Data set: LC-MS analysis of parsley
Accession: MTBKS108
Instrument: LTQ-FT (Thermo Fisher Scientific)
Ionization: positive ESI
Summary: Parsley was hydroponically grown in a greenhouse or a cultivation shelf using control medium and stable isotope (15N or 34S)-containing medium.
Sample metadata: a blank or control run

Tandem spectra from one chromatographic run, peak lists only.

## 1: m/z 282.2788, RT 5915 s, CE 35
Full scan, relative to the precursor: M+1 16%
- very strong (>50%): 247.2575 265.2297
- medium (5-20%): 95.0386 109.1069 135.0655 149.1086 163.1331 177.1422 191.0559
- weak (<5%): 165.1362

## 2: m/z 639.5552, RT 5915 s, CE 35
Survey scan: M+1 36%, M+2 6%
- very strong (>50%): 389.3740 406.8843 594.7285 621.5997
- strong (20-50%): 371.3636 387.1984 388.7199 390.4348 611.5844 622.5286

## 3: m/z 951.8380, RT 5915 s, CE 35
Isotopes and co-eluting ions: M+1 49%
- very strong (>50%): 935.7769
- strong (20-50%): 697.6558
- medium (5-20%): 431.3102 933.5438
- weak (<5%): 433.3455 683.4112 701.3267 891.7437 896.8491 905.5709

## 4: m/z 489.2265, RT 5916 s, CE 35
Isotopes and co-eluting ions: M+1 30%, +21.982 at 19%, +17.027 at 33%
- very strong (>50%): 293.1833 369.1870 383.2338
- strong (20-50%): 229.0301 247.0584
- medium (5-20%): 185.0905 207.1934 209.1460 263.1113 265.1977

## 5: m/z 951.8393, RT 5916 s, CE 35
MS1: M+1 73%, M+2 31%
- very strong (>50%): 935.9626
- strong (20-50%): 697.6071 935.0923
- medium (5-20%): 431.0828 696.9334 701.5293 933.6391
- weak (<5%): 433.2023 665.4860 905.2607

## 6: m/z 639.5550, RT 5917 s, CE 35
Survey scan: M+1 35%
- very strong (>50%): 282.3093 389.3729 407.1478 594.6700 621.5693 622.5086
- strong (20-50%): 387.2642 388.7682 390.3259 611.5895

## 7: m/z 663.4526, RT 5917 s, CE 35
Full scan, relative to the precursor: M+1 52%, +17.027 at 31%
- very strong (>50%): 607.3533 608.3936
- strong (20-50%): 551.3693 552.3795
- medium (5-20%): 646.3004
- weak (<5%): 495.4372 496.3362 605.6732

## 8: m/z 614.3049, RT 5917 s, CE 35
- very strong (>50%): 596.6510 597.4407
- strong (20-50%): 415.2940 567.4993 595.3873
- medium (5-20%): 500.6711 558.6553 571.6705 578.6840 583.1257

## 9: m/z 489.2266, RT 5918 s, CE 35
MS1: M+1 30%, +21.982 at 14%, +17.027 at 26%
- very strong (>50%): 293.1319 383.1517
- strong (20-50%): 229.0139 247.0905 369.2089
- medium (5-20%): 185.0291 207.2527 209.1972 265.0666 471.3768

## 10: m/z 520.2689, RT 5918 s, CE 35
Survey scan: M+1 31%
- very strong (>50%): 489.1436
- medium (5-20%): 293.1046 369.1380 383.1964
- weak (<5%): 249.1125 501.3935 502.3459

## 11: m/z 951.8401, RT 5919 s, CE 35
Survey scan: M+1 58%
- very strong (>50%): 935.9825
- strong (20-50%): 935.3647
- medium (5-20%): 430.8764 697.4774 701.5391 933.6870
- weak (<5%): 633.9747 683.3293 905.3139 907.6046

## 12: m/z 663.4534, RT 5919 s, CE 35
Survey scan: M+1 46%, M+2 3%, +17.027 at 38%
- very strong (>50%): 607.3715 608.4139
- strong (20-50%): 551.3636 552.3038
- medium (5-20%): 495.4102 496.3817
- weak (<5%): 645.6137 646.4764

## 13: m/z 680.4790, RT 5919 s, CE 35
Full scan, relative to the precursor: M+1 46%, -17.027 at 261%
- very strong (>50%): 661.6511 662.5397
- strong (20-50%): 429.4303 606.6481
- medium (5-20%): 353.2378 461.8188 503.2631 589.3547 620.5653 663.7654

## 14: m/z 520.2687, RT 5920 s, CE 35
- very strong (>50%): 489.3209
- strong (20-50%): 488.7003
- medium (5-20%): 293.1329 369.1617 383.2404
- weak (<5%): 209.0844 501.4216

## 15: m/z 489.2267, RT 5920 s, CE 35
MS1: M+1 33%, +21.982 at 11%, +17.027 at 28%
- very strong (>50%): 229.0840 293.0499 369.1248 383.2380 384.2597
- strong (20-50%): 207.1459 247.0659 294.1077 471.4371 472.4212

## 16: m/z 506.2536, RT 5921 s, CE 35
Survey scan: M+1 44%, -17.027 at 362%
- very strong (>50%): 487.4644 488.5535 489.2177
- strong (20-50%): 447.3053 448.3642 475.1333
- medium (5-20%): 293.3107 296.3087 460.3064 470.4630

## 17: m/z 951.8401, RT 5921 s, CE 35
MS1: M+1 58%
- very strong (>50%): 935.7712
- strong (20-50%): 697.5427 936.8498
- medium (5-20%): 431.1956 683.3550 698.6324 701.4396
- weak (<5%): 433.2373 449.1635 702.4481

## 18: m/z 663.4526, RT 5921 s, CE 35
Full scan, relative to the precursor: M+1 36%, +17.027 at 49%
- very strong (>50%): 607.3658 608.4774
- strong (20-50%): 551.3358 552.4387
- medium (5-20%): 495.4408 646.8500
- weak (<5%): 496.3416 645.6053

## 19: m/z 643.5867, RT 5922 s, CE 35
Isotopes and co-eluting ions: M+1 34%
- very strong (>50%): 596.7088 624.5718 625.5148
- strong (20-50%): 284.3447 409.1537 455.4675 456.3207 484.4835 583.4890 585.2267

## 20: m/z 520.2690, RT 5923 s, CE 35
- very strong (>50%): 489.2322
- medium (5-20%): 293.1067 369.1094 383.0818 502.5247
- weak (<5%): 501.4711

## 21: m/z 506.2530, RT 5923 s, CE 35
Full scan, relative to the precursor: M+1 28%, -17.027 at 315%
- very strong (>50%): 487.3820 488.3884 489.0978
- strong (20-50%): 447.4708
- medium (5-20%): 416.9780 417.7983 446.3857 461.2954 471.0586 474.4702

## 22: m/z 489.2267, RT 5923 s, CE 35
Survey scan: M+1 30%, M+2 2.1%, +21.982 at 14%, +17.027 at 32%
- very strong (>50%): 229.0782 293.1397 383.2211 384.2522 471.3497 472.3497
- strong (20-50%): 247.1147 265.2401 294.2440 369.1518

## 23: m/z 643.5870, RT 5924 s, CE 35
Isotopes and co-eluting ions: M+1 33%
- very strong (>50%): 596.7183 624.7042 625.5285
- strong (20-50%): 283.2681 391.7285 455.4392 583.5908 597.8328
- medium (5-20%): 284.2876 626.4570

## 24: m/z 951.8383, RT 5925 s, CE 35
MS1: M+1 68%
- very strong (>50%): 935.8130
- strong (20-50%): 697.5571 936.8830
- medium (5-20%): 431.1912 683.3120 698.7145 701.3803
- weak (<5%): 451.0045 917.3425 934.3396

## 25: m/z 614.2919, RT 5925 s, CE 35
- very strong (>50%): 597.4334
- strong (20-50%): 558.5107 595.6677 596.5355
- medium (5-20%): 415.2808 525.3422 553.2454 567.3813 568.3140 577.7311

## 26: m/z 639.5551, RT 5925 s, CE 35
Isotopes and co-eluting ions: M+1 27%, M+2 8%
- very strong (>50%): 282.2646 594.7839 622.6027
- strong (20-50%): 283.3286 389.3912 390.3621 407.7385 595.8301 623.5831
- medium (5-20%): 388.3123

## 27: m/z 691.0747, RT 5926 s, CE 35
- very strong (>50%): 672.5273 673.5672
- strong (20-50%): 646.2054 654.6746
- medium (5-20%): 361.2760 407.1270 568.0026 630.9031 644.4107 663.5447

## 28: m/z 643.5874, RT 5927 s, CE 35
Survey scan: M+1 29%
- very strong (>50%): 624.7138 625.5847
- strong (20-50%): 282.3404 283.2498 454.4866 455.3005 482.5242 484.5733 596.7202 597.8661

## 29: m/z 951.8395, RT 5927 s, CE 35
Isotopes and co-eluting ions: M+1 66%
- very strong (>50%): 935.8577 936.9166
- strong (20-50%): 697.5941
- medium (5-20%): 431.1436 683.2545 698.7352 701.5792 933.8240 935.0992
- weak (<5%): 432.6852

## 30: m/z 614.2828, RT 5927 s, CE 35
- very strong (>50%): 597.4094
- strong (20-50%): 595.5074 596.6385
- medium (5-20%): 415.3501 467.5428 557.3012 558.3652 567.4594 568.4644 569.5917

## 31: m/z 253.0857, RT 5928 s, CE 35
- very strong (>50%): 150.9736
- strong (20-50%): 225.1470 235.1525
- medium (5-20%): 128.9956 195.1606 197.0489 211.1073 211.8968 217.1476 238.0710

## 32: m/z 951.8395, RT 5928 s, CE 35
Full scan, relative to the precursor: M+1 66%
- very strong (>50%): 936.8779
- strong (20-50%): 937.8440
- medium (5-20%): 430.9370 432.1689 653.8405 697.6728 698.5851 699.6962 702.6872 935.8307

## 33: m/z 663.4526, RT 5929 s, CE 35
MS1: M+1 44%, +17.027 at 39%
- very strong (>50%): 551.3322 607.3504
- medium (5-20%): 495.3419
- weak (<5%): 645.5952

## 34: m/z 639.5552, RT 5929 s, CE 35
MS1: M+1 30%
- very strong (>50%): 389.2927 621.5733
- strong (20-50%): 387.2098 406.9504 611.5587
- medium (5-20%): 219.1101 369.4029 371.3580 406.2825 620.7760

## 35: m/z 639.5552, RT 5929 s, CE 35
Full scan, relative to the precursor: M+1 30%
- very strong (>50%): 282.3096 594.7080
- strong (20-50%): 389.2308 390.3346 595.6788 622.5562 623.4658
- medium (5-20%): 406.9130 407.8665 612.6160

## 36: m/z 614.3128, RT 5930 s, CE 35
- very strong (>50%): 597.2686
- strong (20-50%): 415.3854 595.4592 596.4617
- medium (5-20%): 270.7969 283.1752 551.4725 558.5959 568.3960 583.3691

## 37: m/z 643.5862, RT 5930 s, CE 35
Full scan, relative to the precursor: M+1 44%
- very strong (>50%): 627.3688
- strong (20-50%): 626.5799
- medium (5-20%): 301.3214 455.1100 459.2476 523.2958 597.8059 625.7538
- weak (<5%): 583.2394 595.4451

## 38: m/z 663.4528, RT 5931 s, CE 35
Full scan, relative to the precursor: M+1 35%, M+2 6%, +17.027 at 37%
- very strong (>50%): 551.3409 607.5096
- medium (5-20%): 495.3922 606.8961
- weak (<5%): 644.8969 645.7415

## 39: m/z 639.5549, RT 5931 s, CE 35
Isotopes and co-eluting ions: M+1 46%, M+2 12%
- very strong (>50%): 389.2409 407.0372 621.5319
- strong (20-50%): 611.5809 620.8505
- medium (5-20%): 369.3968 371.2949 387.1189 405.9720 430.0480

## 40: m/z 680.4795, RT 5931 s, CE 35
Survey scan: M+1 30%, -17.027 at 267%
- very strong (>50%): 662.6723
- strong (20-50%): 661.4497
- medium (5-20%): 395.2417 567.6767 568.5536 604.2405 617.6511 619.7637 620.7018 644.1912

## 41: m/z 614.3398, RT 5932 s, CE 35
- very strong (>50%): 596.8065 597.4460
- strong (20-50%): 567.5315 595.5230
- medium (5-20%): 415.3276 509.5228 553.2599 558.4700 565.1425 568.3906

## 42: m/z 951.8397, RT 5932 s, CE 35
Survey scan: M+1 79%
- very strong (>50%): 936.9377
- strong (20-50%): 938.0100
- medium (5-20%): 431.0932 698.7361 702.4365
- weak (<5%): 433.2307 697.7720 701.3510 907.1359 935.4089

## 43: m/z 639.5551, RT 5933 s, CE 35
- very strong (>50%): 389.3378 406.9718 621.6234
- strong (20-50%): 387.2353 611.5710 620.8690
- medium (5-20%): 369.2601 371.3605 406.2871 430.0438

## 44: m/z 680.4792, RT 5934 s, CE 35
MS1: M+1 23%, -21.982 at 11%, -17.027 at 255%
- very strong (>50%): 662.6066
- strong (20-50%): 661.5593
- medium (5-20%): 430.4447 620.3139 623.1004 624.5674 631.5264 634.5739 644.9330 665.4566

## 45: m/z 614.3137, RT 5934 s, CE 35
- very strong (>50%): 597.4510
- strong (20-50%): 595.4785 596.5185
- medium (5-20%): 283.3239 309.3410 358.1351 415.3586 521.3459 558.0225 567.6555

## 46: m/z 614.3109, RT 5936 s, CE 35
- very strong (>50%): 596.6245 597.3920
- strong (20-50%): 595.4521
- medium (5-20%): 415.2873 553.4343 558.5394 567.5000 568.5240 577.6464 582.9225

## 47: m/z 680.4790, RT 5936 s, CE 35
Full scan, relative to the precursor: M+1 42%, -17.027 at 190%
- very strong (>50%): 662.5911
- strong (20-50%): 661.6511
- medium (5-20%): 393.3980 478.3786 567.2153 624.4756 634.5272 635.7342 644.7598 663.6302

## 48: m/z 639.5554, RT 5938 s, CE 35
- very strong (>50%): 282.3252 389.2740 621.5667
- strong (20-50%): 390.3074 406.8768 594.6342 611.5716 622.4984
- medium (5-20%): 371.2012 387.2170

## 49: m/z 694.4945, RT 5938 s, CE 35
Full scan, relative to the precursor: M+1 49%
- very strong (>50%): 663.4092
- medium (5-20%): 676.4113
- weak (<5%): 606.9304 607.5775 634.6675 664.0756

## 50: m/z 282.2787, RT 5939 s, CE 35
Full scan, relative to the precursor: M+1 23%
- very strong (>50%): 247.2365 265.1713
- medium (5-20%): 135.0944 149.0647 163.1219 177.0974 184.1503 212.1930
- weak (<5%): 170.0640 266.1890

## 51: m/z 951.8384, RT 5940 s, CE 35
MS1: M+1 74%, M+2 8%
- very strong (>50%): 935.8940
- medium (5-20%): 431.2842 697.6439 701.5628 933.3245 934.1805
- weak (<5%): 655.3559 667.3176 905.3710 906.0228

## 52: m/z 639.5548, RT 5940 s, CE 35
- very strong (>50%): 282.2744 389.3182 407.0406 594.6985 621.5849
- strong (20-50%): 371.3395 387.2110 406.2885 611.5330 622.6169

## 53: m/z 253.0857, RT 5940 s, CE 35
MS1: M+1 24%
- very strong (>50%): 150.9445
- strong (20-50%): 225.0719 235.1851 238.0482
- medium (5-20%): 129.0664 152.0258 164.9477 195.0782 197.1686 211.0810

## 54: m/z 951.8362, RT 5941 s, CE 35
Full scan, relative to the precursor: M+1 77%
- very strong (>50%): 935.9037
- medium (5-20%): 431.1786 697.6813 933.1525
- weak (<5%): 433.1866 677.2396 683.2531 893.9642 915.8862 934.0290

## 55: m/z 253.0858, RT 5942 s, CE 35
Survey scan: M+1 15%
- very strong (>50%): 151.0462
- strong (20-50%): 225.0578 235.1505
- medium (5-20%): 179.1003 195.0332 197.1263 207.1454 217.1562 234.1737 237.9308

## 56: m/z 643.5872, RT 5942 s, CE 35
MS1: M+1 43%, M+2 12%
- very strong (>50%): 626.7659 627.4899
- medium (5-20%): 309.0912 459.4392 481.3896 523.3063 598.7101 601.0982 609.1374 625.5933

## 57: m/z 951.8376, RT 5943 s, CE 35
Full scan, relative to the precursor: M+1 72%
- very strong (>50%): 935.8911
- strong (20-50%): 697.6786
- medium (5-20%): 431.2964 699.2871 701.5314 933.3934 935.1768
- weak (<5%): 465.3250 629.9227 811.7949

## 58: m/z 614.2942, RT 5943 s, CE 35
- very strong (>50%): 597.1957
- strong (20-50%): 415.3367 595.4417
- medium (5-20%): 550.5046 555.5582 558.5067 567.6360 583.4043
- weak (<5%): 397.1595 554.3691

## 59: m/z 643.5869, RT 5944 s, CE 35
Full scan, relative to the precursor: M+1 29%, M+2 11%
- very strong (>50%): 626.7846 627.5135
- strong (20-50%): 523.2340
- medium (5-20%): 372.8514 459.4272 521.3680 583.3974 597.7834 608.8481 625.7777

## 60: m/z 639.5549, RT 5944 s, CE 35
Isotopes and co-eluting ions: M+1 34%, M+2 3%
- very strong (>50%): 282.2681 594.6721
- strong (20-50%): 389.4250 390.3383 595.7327 622.6387 623.5800
- medium (5-20%): 391.4000 407.3263 408.0426
